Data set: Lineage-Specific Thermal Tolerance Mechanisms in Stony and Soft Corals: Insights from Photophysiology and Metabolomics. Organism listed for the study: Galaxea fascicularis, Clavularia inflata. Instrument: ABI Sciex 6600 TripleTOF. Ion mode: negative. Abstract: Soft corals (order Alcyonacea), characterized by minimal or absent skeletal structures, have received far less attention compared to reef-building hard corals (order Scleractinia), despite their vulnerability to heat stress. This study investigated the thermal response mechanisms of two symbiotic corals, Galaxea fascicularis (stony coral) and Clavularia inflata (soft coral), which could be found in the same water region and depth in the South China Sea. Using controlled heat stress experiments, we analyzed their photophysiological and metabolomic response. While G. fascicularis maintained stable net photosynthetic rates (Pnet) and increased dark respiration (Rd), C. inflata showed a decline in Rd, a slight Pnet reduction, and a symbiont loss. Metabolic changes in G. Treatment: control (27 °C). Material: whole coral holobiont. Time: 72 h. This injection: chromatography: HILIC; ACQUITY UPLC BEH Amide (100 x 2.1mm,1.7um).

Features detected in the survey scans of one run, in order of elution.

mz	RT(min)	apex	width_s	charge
192.031	2.25	8.5e5	15	-
132.082	2.27	7.1e6	12	1
214.072	2.27	3.0e6	30	-
176.072	2.27	2.5e6	11	-
227.997	2.27	2.2e6	45	-
297.066	2.27	1.1e6	6	-
524.477	2.27	7.7e5	9	-
96.057	2.27	7.2e5	13	-
213.089	2.27	7.2e5	6	-
252.055	2.28	1.9e6	20	-
203.083	2.28	1.7e6	9	-
380.110	2.28	1.5e6	35	-
164.002	2.28	1.4e6	9	-
255.088	2.28	1.1e6	9	-
138.056	2.28	9.0e5	28	-
240.018	2.28	8.6e5	5	-
172.958	2.28	8.2e5	7	-
174.043	2.28	7.4e5	9	-
495.310	2.28	7.1e5	5	-
936.576	2.29	3.3e6	4	1
862.539	2.29	2.9e6	3	1
919.561	2.29	2.8e6	3	1
537.489	2.29	2.0e6	7	1
784.512	2.29	1.7e6	15	1
124.004	2.29	1.2e6	6	-
240.028	2.29	1.0e6	11	-
379.082	2.29	8.0e5	5	-
535.473	2.29	7.8e5	7	-
190.018	2.30	6.7e6	7	-
1043.540	2.30	1.3e6	6	1
842.594	2.30	1.1e6	11	-
796.559	2.30	9.1e5	3	-
380.044	2.30	7.6e5	9	-
87.020	2.31	9.8e6	24	-
930.610	2.31	5.8e6	3	1
913.595	2.31	3.7e6	3	1
527.371	2.31	9.6e5	4	-
183.103	2.32	1.4e7	13	1
627.285	2.32	3.4e6	7	-
330.083	2.32	1.8e6	8	-
312.073	2.32	1.3e6	8	-
508.412	2.32	1.2e6	4	-
836.585	2.32	1.1e6	15	-
510.461	2.32	1.0e6	5	-
179.071	2.32	9.6e5	14	-
521.458	2.32	8.8e5	9	-
672.462	2.32	8.0e5	7	-
378.094	2.32	7.0e5	11	-
107.044	2.32	7.0e5	9	-
353.233	2.33	5.8e6	21	1
224.068	2.33	3.0e6	19	-
165.092	2.33	2.4e6	14	-
114.020	2.33	2.1e6	41	-
674.477	2.33	1.2e6	16	-
85.008	2.33	1.0e6	23	-
268.083	2.33	8.9e5	5	-
542.200	2.33	8.1e5	7	-
454.356	2.33	7.7e5	3	-
852.614	2.34	2.8e6	7	-
709.517	2.34	2.6e6	5	-
821.619	2.34	2.5e6	4	1
467.386	2.34	2.2e6	4	-
868.646	2.34	1.8e6	5	-
978.718	2.34	1.1e6	3	-
801.530	2.34	6.9e5	4	-
710.524	2.35	7.5e6	3	1
794.608	2.35	6.0e6	5	1
494.397	2.35	5.0e6	5	1
82.030	2.35	5.0e6	46	-
284.125	2.35	4.8e6	8	-
778.576	2.35	4.2e6	7	1
857.600	2.35	3.6e6	7	-
735.533	2.35	3.1e6	7	-
898.629	2.35	3.0e6	5	1
864.624	2.35	2.8e6	5	1
830.584	2.35	2.4e6	8	1
257.114	2.35	2.4e6	8	-
835.600	2.35	2.3e6	6	1
880.619	2.35	2.1e6	6	1
94.960	2.35	1.8e6	5	-
173.036	2.35	1.4e6	38	-
86.733	2.35	1.4e6	6	-
936.632	2.35	1.2e6	6	-
93.069	2.35	1.2e6	5	-
851.628	2.35	1.1e6	4	-
507.442	2.35	1.1e6	9	-
95.071	2.35	9.2e5	4	-
1017.524	2.35	9.1e5	4	-
764.561	2.36	4.1e6	7	1
303.233	2.36	4.0e6	12	-
524.189	2.36	2.0e6	42	1
478.296	2.36	1.7e6	5	-
939.607	2.36	1.0e6	5	-
174.043	2.36	7.9e5	7	-
494.361	2.36	7.9e5	5	-
406.126	2.36	7.0e5	9	-
766.576	2.38	1.3e7	5	1
823.597	2.38	1.0e7	4	1
736.532	2.38	9.3e6	6	1
79.030	2.38	8.2e6	39	-
510.173	2.38	7.2e6	33	1
556.216	2.38	4.9e6	12	1
669.498	2.38	2.5e6	3	1
748.529	2.38	2.3e6	4	1
83.395	2.38	2.0e6	5	-
304.236	2.38	1.5e6	7	-
133.052	2.38	1.4e6	49	-
504.381	2.38	1.3e6	4	-
142.041	2.38	1.3e6	41	-
462.336	2.38	9.7e5	5	-
83.506	2.38	9.7e5	4	-
388.261	2.38	8.3e5	5	-
242.176	2.38	7.9e5	11	-
239.140	2.38	7.7e5	4	-
186.078	2.38	7.3e5	5	-
191.021	2.38	7.3e5	7	-
91.030	2.39	1.3e7	28	1
826.598	2.39	1.3e7	5	1
809.583	2.39	8.3e6	5	1
997.556	2.39	6.5e6	5	1
159.103	2.39	6.4e6	17	1
682.493	2.39	4.0e6	3	-
722.516	2.39	2.2e6	5	1
866.631	2.39	2.2e6	5	1
119.036	2.39	1.9e6	42	-
243.099	2.39	1.8e6	7	-
669.445	2.39	1.7e6	3	-
708.508	2.39	1.4e6	4	-
806.607	2.39	1.2e6	7	1
451.355	2.39	1.2e6	8	-
94.030	2.39	1.1e6	36	-
849.614	2.39	1.1e6	3	-
792.593	2.39	1.0e6	6	1
161.010	2.39	8.0e5	16	-
784.574	2.40	7.6e6	3	1
842.596	2.40	7.1e6	3	1
739.515	2.40	3.0e6	5	1
115.051	2.40	2.7e6	38	-
478.365	2.40	2.6e6	4	1
845.594	2.40	2.1e6	3	-
437.338	2.40	1.6e6	6	-
327.233	2.40	1.5e6	5	-
86.001	2.40	1.2e6	20	-
940.612	2.40	1.1e6	6	-
96.020	2.40	1.1e6	39	-
98.036	2.40	9.5e5	31	-
376.034	2.40	8.1e5	7	-
221.057	2.40	7.0e5	5	-
248.080	2.41	1.4e7	6	2
869.603	2.41	1.7e6	5	-
169.098	2.41	1.4e6	19	-
834.565	2.41	1.2e6	25	-
200.057	2.41	9.5e5	30	-
788.518	2.41	9.2e5	12	-
873.622	2.41	8.0e5	6	-
439.354	2.42	9.6e6	3	1
808.586	2.42	3.7e6	4	-
780.522	2.42	2.6e6	5	1
969.521	2.42	1.9e6	5	1
497.167	2.42	1.8e6	6	-
249.077	2.42	1.6e6	4	-
902.611	2.42	1.2e6	9	1
885.603	2.42	1.1e6	10	-
132.057	2.42	9.7e5	42	-
72.009	2.42	9.5e5	27	-
128.035	2.42	9.4e5	34	-
686.477	2.42	8.5e5	3	-
177.067	2.42	8.1e5	14	-
97.004	2.42	8.0e5	27	-
112.004	2.42	8.0e5	13	-
152.047	2.42	7.7e5	24	-
156.031	2.42	7.0e5	6	-
137.995	2.42	6.8e5	5	-
106.041	2.43	1.0e7	59	-
463.283	2.43	4.3e6	19	-
142.087	2.43	3.3e6	16	-
764.524	2.43	2.9e6	5	1
238.012	2.43	2.5e6	14	-
93.029	2.43	2.3e6	55	-
794.567	2.43	1.9e6	5	-
270.110	2.43	1.8e6	7	-
667.410	2.43	1.7e6	7	1
124.004	2.43	1.1e6	7	-
555.330	2.43	9.0e5	6	-
156.057	2.43	8.6e5	38	-
87.020	2.44	1.0e7	18	-
541.266	2.44	1.9e6	24	-
126.905	2.44	1.7e6	26	-
637.289	2.44	1.5e6	11	-
555.229	2.44	1.3e6	18	-
96.045	2.44	1.2e6	41	-
555.240	2.44	1.1e6	9	-
149.036	2.44	1.0e6	32	-
151.026	2.44	8.4e5	14	-
577.268	2.44	8.1e5	9	-
409.307	2.44	7.6e5	5	-
133.041	2.44	7.5e5	18	-
241.072	2.45	3.2e6	5	-
105.046	2.45	2.4e6	40	-
796.586	2.46	4.8e6	3	1
853.609	2.46	3.9e6	3	-
481.293	2.46	2.7e6	13	1
555.341	2.46	1.3e6	17	-
725.512	2.46	1.3e6	3	-
289.181	2.46	7.7e5	5	-
438.334	2.47	1.2e7	3	1
766.539	2.47	1.0e7	4	1
411.323	2.47	6.9e6	3	1
489.347	2.47	6.8e6	3	-
462.335	2.47	5.5e6	2	-
870.623	2.47	5.5e6	4	1
491.223	2.47	2.5e6	4	1
432.171	2.47	2.4e6	11	-
787.514	2.47	1.1e6	16	-
464.287	2.47	1.1e6	20	-
900.597	2.47	8.4e5	3	-
115.030	2.47	7.9e5	26	-
154.948	2.47	7.8e5	4	-
182.046	2.47	7.3e5	5	-
93.009	2.48	1.2e7	69	-
796.514	2.48	2.0e6	4	1
495.310	2.48	1.7e6	3	-
86.025	2.48	1.7e6	38	-
856.598	2.48	1.6e6	6	-
542.200	2.48	1.2e6	3	-
91.030	2.50	1.3e7	13	-
587.505	2.50	1.3e6	5	-
172.958	2.50	1.0e6	13	-
73.041	2.50	9.7e5	40	-
431.167	2.51	1.0e7	13	-
87.009	2.51	8.9e6	20	-
812.583	2.51	3.1e6	5	1
869.603	2.51	2.8e6	5	-
360.039	2.51	2.3e6	5	-
559.474	2.51	2.3e6	5	1
193.087	2.51	1.3e6	12	-
741.508	2.51	1.1e6	3	-
158.036	2.51	8.1e5	19	-
782.534	2.52	1.0e7	5	1
120.009	2.52	6.9e6	3	-
527.254	2.52	5.8e6	13	1
80.917	2.52	5.8e6	3	-
78.919	2.52	5.1e6	3	-
166.051	2.52	4.1e6	3	-
886.619	2.52	3.8e6	5	1
308.089	2.52	3.8e6	3	-
205.062	2.52	3.6e6	5	-
113.036	2.52	2.8e6	39	-
418.021	2.52	2.4e6	5	-
134.036	2.52	2.2e6	44	-
342.034	2.52	2.1e6	4	-
191.046	2.52	1.8e6	3	-
547.474	2.52	1.5e6	5	-
810.566	2.52	1.4e6	8	-
989.550	2.52	1.2e6	12	-
227.076	2.52	1.2e6	16	-
163.051	2.52	1.1e6	5	-
126.056	2.52	9.9e5	35	-
181.033	2.52	9.9e5	13	-
796.550	2.52	9.8e5	3	-
571.474	2.52	9.4e5	4	-
400.144	2.52	9.0e5	7	-
872.603	2.52	8.8e5	3	-
873.621	2.52	8.0e5	4	-
953.526	2.52	7.5e5	9	-
256.236	2.52	7.3e5	27	-
265.148	2.52	7.3e5	6	-
166.015	2.52	7.2e5	10	-
539.251	2.52	7.0e5	3	-
725.211	2.53	2.8e6	5	1
549.489	2.53	2.2e6	6	1
480.310	2.53	1.9e6	5	-
449.231	2.53	1.5e6	18	-
402.043	2.53	1.5e6	3	-
246.008	2.53	1.2e6	32	-
139.051	2.53	1.0e6	35	-
320.053	2.53	1.0e6	3	-
863.496	2.53	9.9e5	5	-
884.599	2.53	9.4e5	4	-
99.009	2.54	4.8e6	13	-
199.988	2.54	4.0e6	14	-
571.280	2.54	3.3e6	6	1
311.296	2.54	2.7e6	7	-
185.011	2.54	1.9e6	18	-
166.995	2.54	1.8e6	13	-
565.521	2.54	1.5e6	5	-
277.217	2.54	1.4e6	13	-
865.510	2.54	1.3e6	6	-
563.505	2.54	1.1e6	4	-
171.068	2.54	1.1e6	40	-
437.268	2.54	9.7e5	7	-
183.016	2.54	8.9e5	7	-
141.004	2.54	8.1e5	9	-
627.285	2.55	8.7e6	5	1
929.527	2.55	6.3e6	13	1
521.458	2.55	3.8e6	5	1
286.042	2.55	3.6e6	5	1
551.505	2.55	3.1e6	5	1
204.051	2.55	3.1e6	5	-
535.474	2.55	3.1e6	5	1
129.056	2.55	2.5e6	13	-
734.550	2.55	2.2e6	5	-
267.047	2.55	1.8e6	5	-
533.458	2.55	1.7e6	5	-
469.294	2.55	1.6e6	13	-
467.242	2.55	1.3e6	17	-
74.025	2.55	1.2e6	22	-
561.490	2.55	1.1e6	5	-
519.443	2.55	1.1e6	4	-
145.052	2.55	1.0e6	41	-
202.987	2.55	9.5e5	14	-
126.020	2.55	9.4e5	12	-
637.281	2.55	8.9e5	7	-
931.542	2.56	1.2e7	11	1
537.489	2.56	8.6e6	5	1
275.202	2.56	6.0e6	13	1
141.017	2.56	4.9e6	28	-
607.184	2.56	3.4e6	7	1
283.264	2.56	3.2e6	10	1
465.299	2.56	2.4e6	10	-
812.243	2.56	2.3e6	3	1
297.280	2.56	1.8e6	5	-
991.572	2.56	1.6e6	9	1
505.427	2.56	1.1e6	5	-
1013.542	2.56	1.0e6	9	-
839.496	2.56	9.6e5	5	-
187.010	2.56	9.6e5	14	-
237.993	2.56	7.6e5	9	-
915.560	2.56	7.5e5	4	-
937.586	2.56	7.4e5	11	-
523.474	2.57	9.9e6	5	1
171.103	2.57	5.9e6	7	-
82.041	2.57	4.7e6	38	-
507.442	2.57	4.3e6	5	1
673.345	2.57	4.2e6	14	1
399.141	2.57	3.7e6	14	-
206.046	2.57	2.2e6	15	-
581.298	2.57	2.1e6	8	-
186.008	2.57	2.1e6	13	-
505.258	2.57	1.8e6	3	-
97.041	2.57	1.7e6	38	-
221.104	2.57	1.6e6	11	-
557.458	2.57	1.2e6	5	-
902.612	2.57	1.2e6	5	-
269.249	2.57	1.2e6	8	-
911.572	2.57	9.0e5	7	-
229.005	2.57	7.1e5	5	-
509.458	2.58	1.4e7	3	1
483.274	2.58	8.3e6	3	1
255.233	2.58	4.0e6	35	-
182.050	2.58	3.5e6	5	-
225.055	2.58	2.8e6	4	-
174.993	2.58	2.4e6	13	-
85.006	2.58	2.3e6	4	-
798.528	2.58	1.9e6	17	1
330.083	2.58	1.6e6	5	-
1009.589	2.58	1.5e6	3	1
343.037	2.58	1.4e6	10	-
671.329	2.58	1.3e6	7	-
312.073	2.58	1.3e6	5	-
650.190	2.58	1.3e6	6	1
374.992	2.58	1.2e6	8	-
155.083	2.58	7.5e5	5	-
943.544	2.58	7.5e5	7	-
535.304	2.59	1.0e7	3	1
495.442	2.59	7.5e6	5	1
237.055	2.59	7.3e6	5	-
194.050	2.59	6.5e6	4	-
242.071	2.59	4.2e6	4	-
493.426	2.59	3.4e6	6	1
128.072	2.59	2.3e6	6	-
359.015	2.59	2.2e6	9	1
479.411	2.59	1.5e6	4	-
141.031	2.59	1.0e6	6	-
531.169	2.59	8.6e5	5	-
189.980	2.59	7.7e5	13	-
281.078	2.59	7.6e5	9	-
203.983	2.59	7.5e5	9	-
481.427	2.61	7.9e6	4	1
96.960	2.61	6.3e6	6	-
301.217	2.61	5.5e6	15	1
983.574	2.61	5.1e6	4	1
415.146	2.61	2.9e6	13	-
655.334	2.61	1.9e6	11	1
681.349	2.61	1.9e6	9	1
1039.550	2.61	1.8e6	9	1
467.411	2.61	1.6e6	7	-
987.604	2.61	1.5e6	4	-
220.996	2.61	1.1e6	11	-
936.576	2.61	1.1e6	11	-
583.316	2.61	9.2e5	3	-
240.054	2.61	8.2e5	4	-
169.087	2.61	7.1e5	7	-
219.977	2.61	7.0e5	8	-
96.057	2.61	6.8e5	16	-
699.360	2.62	1.0e7	6	1
1019.547	2.62	7.2e6	3	1
397.135	2.62	6.5e6	11	1
1017.578	2.62	5.0e6	9	1
507.320	2.62	3.2e6	3	-
